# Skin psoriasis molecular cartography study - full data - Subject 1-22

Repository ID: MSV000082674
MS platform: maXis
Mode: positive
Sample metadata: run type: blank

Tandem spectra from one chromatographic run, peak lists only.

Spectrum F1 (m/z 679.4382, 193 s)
99.079 ... 6
106.048 ... 2
117.094 ... 3
141.055 ... 2
168.071 ... 2
191.110 ... 2
211.093 ... 2
227.127 ... 4
230.128 ... 2
231.135 ... 2
231.165 ... 2
353.319 ... 3
401.226 ... 2
405.322 ... 2
423.195 ... 4
470.362 ... 2
487.320 ... 3
491.337 ... 5
676.477 ... 3
677.421 ... 17
677.524 ... 3
679.440 ... 100

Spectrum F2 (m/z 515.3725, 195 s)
84.090 ... 35
168.075 ... 32
173.137 ... 39
177.164 ... 26
191.139 ... 25
203.185 ... 31
206.159 ... 23
221.151 ... 51
231.126 ... 34
267.110 ... 26
294.179 ... 23
295.229 ... 26
325.321 ... 29
327.293 ... 27
341.308 ... 48
347.215 ... 26
395.324 ... 30
395.350 ... 26
437.338 ... 25
438.342 ... 23
513.268 ... 33
515.379 ... 100

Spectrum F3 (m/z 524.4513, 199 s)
104.054 ... 17
124.078 ... 16
175.078 ... 9
177.103 ... 20
225.148 ... 10
234.095 ... 15
267.084 ... 12
284.023 ... 12
311.185 ... 8
357.338 ... 7
362.178 ... 10
389.139 ... 13
462.348 ... 10
463.386 ... 11
489.382 ... 8
495.027 ... 8
505.373 ... 8
507.432 ... 100
508.426 ... 27
509.440 ... 9
521.783 ... 7
524.446 ... 24

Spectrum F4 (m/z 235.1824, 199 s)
86.097 ... 23
157.112 ... 3
193.099 ... 4
235.180 ... 100

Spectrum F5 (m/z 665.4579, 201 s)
152.997 ... 4
153.091 ... 8
171.009 ... 5
174.144 ... 7
175.144 ... 5
187.100 ... 4
204.088 ... 5
209.082 ... 7
237.107 ... 6
268.188 ... 5
359.038 ... 4
392.306 ... 5
477.365 ... 5
479.375 ... 4
491.333 ... 4
505.361 ... 6
519.330 ... 5
549.358 ... 4
627.537 ... 4
643.610 ... 6
663.436 ... 22
665.459 ... 100

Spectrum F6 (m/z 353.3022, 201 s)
97.046 ... 12
117.072 ... 8
117.093 ... 9
127.097 ... 11
131.091 ... 16
135.087 ... 22
137.137 ... 10
183.061 ... 9
231.213 ... 14
237.107 ... 9
258.111 ... 8
267.115 ... 15
303.265 ... 13
313.280 ... 13
313.304 ... 16
321.302 ... 10
329.287 ... 8
331.300 ... 100
332.304 ... 33
332.694 ... 9
337.221 ... 11
353.301 ... 58

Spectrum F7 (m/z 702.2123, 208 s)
223.065 ... 33
224.065 ... 5
225.042 ... 11
281.050 ... 10
285.011 ... 24
297.084 ... 19
299.062 ... 35
300.061 ... 8
324.986 ... 6
355.069 ... 56
356.071 ... 15
357.064 ... 8
359.029 ... 30
371.102 ... 100
372.103 ... 37
373.096 ... 13
429.090 ... 37
430.088 ... 11
431.090 ... 12
445.121 ... 48
446.122 ... 21
447.122 ... 11

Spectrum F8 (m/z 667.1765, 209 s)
189.113 ... 16
211.094 ... 17
217.130 ... 22
225.044 ... 26
231.096 ... 18
239.091 ... 18
239.118 ... 18
255.092 ... 22
285.016 ... 44
301.065 ... 30
333.207 ... 18
355.069 ... 56
356.075 ... 22
357.076 ... 17
359.026 ... 100
373.098 ... 17
374.080 ... 21
429.086 ... 72
430.084 ... 38
431.088 ... 28
665.477 ... 36
665.617 ... 20

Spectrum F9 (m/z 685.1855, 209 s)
149.051 ... 23
157.130 ... 31
176.070 ... 21
223.066 ... 92
225.041 ... 36
225.065 ... 32
249.149 ... 24
281.048 ... 21
285.015 ... 70
299.062 ... 39
355.070 ... 99
356.064 ... 28
359.025 ... 65
361.032 ... 32
371.102 ... 77
372.103 ... 100
429.092 ... 59
430.083 ... 23
445.120 ... 47
446.106 ... 30
447.121 ... 25
475.012 ... 25

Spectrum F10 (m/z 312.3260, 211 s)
102.092 ... 8
112.123 ... 6
245.227 ... 12
256.271 ... 7
312.324 ... 100

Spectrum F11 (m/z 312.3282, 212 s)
100.082 ... 9
163.070 ... 7
195.060 ... 7
228.133 ... 8
293.277 ... 7
295.164 ... 7
312.325 ... 100

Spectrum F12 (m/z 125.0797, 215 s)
124.035 ... 1
124.086 ... 100
125.035 ... 3
125.082 ... 10

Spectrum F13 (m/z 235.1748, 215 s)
86.095 ... 100

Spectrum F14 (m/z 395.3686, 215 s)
97.096 ... 11
111.121 ... 8
126.132 ... 9
137.128 ... 9
145.101 ... 17
157.094 ... 8
159.116 ... 31
163.145 ... 6
175.156 ... 8
199.097 ... 8
199.145 ... 9
215.181 ... 7
255.211 ... 8
256.210 ... 11
275.276 ... 12
297.154 ... 8
328.165 ... 8
338.343 ... 15
355.087 ... 7
375.208 ... 7
393.266 ... 8
395.367 ... 100

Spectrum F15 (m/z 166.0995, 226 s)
124.087 ... 13
125.072 ... 2
125.092 ... 2
148.083 ... 6
166.096 ... 100

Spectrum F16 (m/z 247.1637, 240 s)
107.061 ... 6
107.965 ... 4
124.086 ... 100
125.075 ... 6
189.111 ... 6
191.115 ... 4
206.143 ... 9
207.143 ... 7
228.118 ... 5
229.071 ... 5
247.166 ... 98

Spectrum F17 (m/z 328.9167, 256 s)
129.870 ... 5
170.865 ... 5
172.862 ... 7
190.869 ... 8
203.881 ... 6
207.132 ... 9
208.883 ... 11
214.881 ... 6
226.894 ... 20
230.144 ... 5
230.866 ... 6
237.899 ... 6
238.895 ... 6
246.868 ... 14
251.865 ... 7
264.878 ... 11
281.881 ... 9
282.884 ... 100
283.885 ... 22
284.882 ... 14
305.902 ... 11
327.182 ... 5

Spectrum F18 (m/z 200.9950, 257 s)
113.984 ... 16
115.976 ... 22
129.146 ... 5
132.929 ... 9
133.987 ... 11
158.958 ... 5
159.970 ... 20
160.959 ... 22
176.967 ... 9
177.979 ... 100
178.976 ... 20
179.143 ... 3
194.963 ... 15

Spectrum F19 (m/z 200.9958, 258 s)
115.981 ... 11
132.979 ... 10
133.989 ... 7
148.982 ... 6
149.979 ... 11
157.962 ... 5
159.969 ... 39
160.963 ... 13
173.128 ... 7
176.958 ... 21
177.978 ... 100
178.964 ... 9
195.988 ... 10
196.975 ... 8

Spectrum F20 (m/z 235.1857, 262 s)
85.931 ... 24
86.094 ... 100
170.938 ... 18
184.997 ... 21
194.944 ... 15
210.967 ... 32
211.060 ... 5
212.953 ... 14
217.099 ... 16
232.893 ... 11

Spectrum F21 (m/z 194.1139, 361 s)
192.954 ... 13
194.115 ... 100

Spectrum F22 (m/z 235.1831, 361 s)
86.095 ... 52
235.180 ... 100

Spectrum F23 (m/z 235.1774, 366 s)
86.091 ... 12
87.094 ... 4
194.940 ... 2
235.181 ... 100

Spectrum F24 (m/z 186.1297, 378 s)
84.944 ... 12
127.106 ... 13
136.955 ... 19
145.109 ... 22
163.117 ... 91
164.083 ... 18
164.115 ... 4
177.013 ... 11
186.130 ... 100

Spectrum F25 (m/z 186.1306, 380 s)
86.074 ... 11
95.011 ... 11
106.941 ... 10
108.914 ... 10
162.996 ... 9
163.115 ... 38
169.087 ... 8
181.125 ... 32
186.131 ... 100

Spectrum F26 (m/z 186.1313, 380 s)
100.077 ... 10
145.102 ... 8
146.112 ... 9
161.967 ... 12
163.117 ... 100
164.116 ... 11
169.075 ... 5
181.126 ... 8
182.130 ... 4
186.133 ... 70

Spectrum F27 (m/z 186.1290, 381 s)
127.091 ... 14
140.993 ... 8
163.114 ... 100
164.115 ... 11
165.116 ... 14
181.122 ... 16
186.130 ... 68

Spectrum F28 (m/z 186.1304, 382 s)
103.058 ... 15
127.033 ... 8
128.092 ... 4
136.082 ... 15
145.103 ... 11
151.112 ... 5
163.113 ... 98
164.118 ... 24
181.122 ... 23
181.948 ... 12
186.131 ... 100

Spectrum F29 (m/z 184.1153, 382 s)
97.968 ... 10
111.071 ... 5
139.111 ... 6
143.094 ... 10
145.100 ... 6
154.991 ... 5
159.971 ... 15
161.101 ... 23
163.116 ... 19
179.111 ... 15
180.107 ... 7
181.125 ... 1
184.114 ... 100

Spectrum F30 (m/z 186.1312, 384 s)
107.050 ... 12
127.094 ... 10
145.105 ... 13
163.114 ... 100
164.117 ... 6
181.125 ... 31
186.131 ... 81

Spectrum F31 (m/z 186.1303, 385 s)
84.961 ... 11
145.103 ... 23
146.864 ... 4
163.114 ... 100
164.113 ... 9
165.110 ... 13
181.124 ... 46
182.121 ... 13
186.132 ... 92

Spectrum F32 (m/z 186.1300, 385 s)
89.042 ... 7
93.033 ... 6
95.017 ... 7
99.063 ... 10
127.094 ... 19
143.959 ... 9
145.105 ... 16
145.929 ... 5
146.111 ... 4
163.114 ... 100
164.116 ... 28
181.126 ... 56
186.131 ... 66

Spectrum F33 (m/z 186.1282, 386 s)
93.036 ... 7
104.058 ... 7
127.094 ... 14
143.990 ... 5
145.088 ... 4
146.111 ... 5
147.107 ... 6
160.970 ... 5
163.113 ... 100
164.113 ... 9
165.118 ... 9
181.126 ... 28
182.131 ... 10
186.129 ... 81

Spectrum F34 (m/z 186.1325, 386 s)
95.014 ... 11
99.066 ... 4
109.102 ... 6
121.069 ... 6
127.091 ... 3
163.116 ... 100
163.984 ... 3
164.118 ... 9
165.121 ... 4
181.126 ... 26
182.124 ... 6
186.131 ... 57

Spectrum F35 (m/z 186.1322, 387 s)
95.016 ... 6
121.063 ... 6
123.064 ... 5
127.093 ... 9
145.109 ... 5
163.115 ... 100
164.114 ... 10
181.126 ... 16
182.133 ... 11
186.131 ... 93

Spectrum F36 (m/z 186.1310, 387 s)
107.058 ... 4
119.973 ... 5
127.093 ... 5
145.106 ... 5
162.909 ... 5
163.114 ... 100
164.117 ... 3
169.043 ... 3
181.125 ... 20
182.131 ... 9
186.133 ... 63

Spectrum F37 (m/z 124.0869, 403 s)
124.036 ... 35
124.085 ... 100

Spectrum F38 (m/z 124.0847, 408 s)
124.036 ... 20
124.086 ... 100

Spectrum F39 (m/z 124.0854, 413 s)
83.058 ... 4
124.087 ... 100

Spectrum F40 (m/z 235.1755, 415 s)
86.095 ... 10
162.088 ... 3
188.103 ... 4
235.179 ... 100

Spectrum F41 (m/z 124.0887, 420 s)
123.095 ... 11
124.037 ... 2
124.087 ... 100

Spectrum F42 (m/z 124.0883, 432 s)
107.061 ... 2
124.087 ... 100

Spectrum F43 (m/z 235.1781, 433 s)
86.095 ... 18
87.099 ... 3
176.077 ... 2
191.097 ... 2
230.828 ... 1
235.181 ... 100

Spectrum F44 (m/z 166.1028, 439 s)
97.080 ... 13
123.095 ... 15
124.087 ... 100
125.084 ... 5
150.063 ... 12

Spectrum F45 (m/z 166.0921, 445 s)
124.058 ... 18
124.084 ... 100
125.086 ... 19
148.090 ... 18
149.095 ... 29

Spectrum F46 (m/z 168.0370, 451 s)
127.086 ... 28
150.074 ... 36
151.017 ... 33
168.037 ... 100

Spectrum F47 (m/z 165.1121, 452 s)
124.085 ... 100
148.088 ... 26

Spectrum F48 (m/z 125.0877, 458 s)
124.037 ... 2
124.086 ... 100
125.042 ... 2
125.085 ... 26

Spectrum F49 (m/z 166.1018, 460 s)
124.085 ... 72
125.077 ... 100

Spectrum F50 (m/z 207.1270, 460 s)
165.113 ... 25
166.099 ... 29
207.124 ... 100

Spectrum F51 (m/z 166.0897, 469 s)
108.045 ... 14
124.087 ... 100
125.091 ... 17

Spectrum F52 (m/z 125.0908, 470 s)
124.034 ... 3
124.086 ... 100
125.035 ... 1
125.084 ... 23

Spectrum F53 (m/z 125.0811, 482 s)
124.037 ... 3
124.087 ... 100
125.039 ... 1
125.085 ... 23

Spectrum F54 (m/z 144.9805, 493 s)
85.039 ... 12
103.957 ... 7
104.045 ... 16
121.965 ... 100
132.966 ... 7
144.983 ... 32

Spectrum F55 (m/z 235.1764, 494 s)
86.095 ... 100
168.035 ... 20
169.029 ... 14
177.098 ... 23

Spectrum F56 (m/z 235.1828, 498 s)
86.094 ... 13
107.966 ... 1
169.034 ... 2
191.011 ... 2
194.134 ... 2
207.159 ... 2
209.956 ... 3
235.180 ... 100

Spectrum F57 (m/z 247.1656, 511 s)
124.086 ... 100
125.092 ... 12
165.118 ... 8
189.112 ... 3
230.148 ... 3
247.169 ... 74

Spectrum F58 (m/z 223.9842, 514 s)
94.942 ... 8
113.935 ... 6
114.950 ... 5
155.975 ... 9
179.985 ... 9
180.185 ... 4
184.800 ... 4
198.016 ... 8
199.941 ... 10
200.974 ... 100
201.972 ... 24
202.972 ... 8
223.983 ... 7

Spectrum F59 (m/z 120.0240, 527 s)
77.931 ... 38
112.978 ... 69
114.967 ... 42
114.980 ... 100
117.018 ... 79
117.960 ... 81

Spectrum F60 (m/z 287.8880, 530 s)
170.868 ... 4
172.863 ... 14
190.117 ... 6
190.875 ... 4
192.878 ... 4
201.865 ... 5
208.885 ... 11
214.897 ... 8
226.896 ... 20
231.031 ... 4
244.904 ... 4
244.938 ... 4
246.865 ... 4
255.898 ... 5
264.870 ... 13
279.917 ... 5
281.890 ... 9
282.884 ... 100
283.812 ... 5
283.887 ... 12
284.884 ... 14
286.292 ... 4
